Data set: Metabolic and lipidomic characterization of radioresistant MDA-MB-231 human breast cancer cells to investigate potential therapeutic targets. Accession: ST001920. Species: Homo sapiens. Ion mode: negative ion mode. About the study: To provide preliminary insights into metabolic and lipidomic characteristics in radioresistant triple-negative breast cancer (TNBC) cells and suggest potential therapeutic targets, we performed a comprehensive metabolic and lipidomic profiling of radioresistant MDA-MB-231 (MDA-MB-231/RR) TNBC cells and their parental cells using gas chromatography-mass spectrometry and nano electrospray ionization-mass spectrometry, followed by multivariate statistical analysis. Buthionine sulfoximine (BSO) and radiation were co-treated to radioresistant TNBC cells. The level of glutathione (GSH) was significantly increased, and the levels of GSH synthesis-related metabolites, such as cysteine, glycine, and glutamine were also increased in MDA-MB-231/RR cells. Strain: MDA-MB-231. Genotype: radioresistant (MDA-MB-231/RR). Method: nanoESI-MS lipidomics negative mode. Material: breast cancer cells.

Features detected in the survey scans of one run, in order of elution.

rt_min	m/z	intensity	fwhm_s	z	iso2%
1.18	611.8	6.3e3	2	-	-
1.18	558.3	6.2e3	2	-	-
1.18	578.3	6.1e3	3	-	-
1.18	631.2	6.0e3	1	-	-
1.18	1040.5	5.9e3	1	1	-
1.18	616.9	5.6e3	3	-	-
1.18	835.6	5.6e3	2	1	-
1.18	885.3	5.2e3	1	-	-
1.18	631.8	5.0e3	3	-	-
1.18	1039.9	4.9e3	1	-	-
1.18	606.0	4.7e3	1	-	-
1.18	748.6	4.6e3	3	1	-
1.18	1039.6	4.6e3	1	-	-
1.18	576.4	4.2e3	2	-	-
1.18	1086.3	4.2e3	1	-	-
1.18	811.6	3.8e3	3	-	-
1.18	1053.4	3.8e3	1	1	-
1.18	750.7	3.6e3	2	1	-
1.18	484.3	3.3e3	4	-	-
1.18	628.1	3.3e3	3	-	-
1.18	1095.4	3.2e3	3	-	-
1.18	548.0	3.2e3	7	-	-
1.18	1036.1	3.2e3	2	-	-
1.18	721.6	3.1e3	2	-	-
1.18	644.0	3.1e3	3	-	-
1.18	863.7	3.1e3	1	1	-
1.18	816.4	3.1e3	8	-	-
1.18	861.8	3.0e3	2	-	-
1.18	614.0	8.0e3	6	-	-
1.18	666.0	5.3e3	2	-	-
1.18	634.0	4.7e3	1	-	-
1.18	642.1	4.5e3	2	-	-
1.18	618.1	4.3e3	7	-	-
1.18	624.0	3.9e3	8	-	-
1.18	654.2	3.8e3	1	1	-
1.18	636.0	3.6e3	7	-	-
1.18	774.5	3.6e3	0	1	-
1.18	804.3	3.5e3	3	-	-
1.18	1056.4	3.4e3	1	1	-
1.18	1088.9	2.9e3	1	1	-
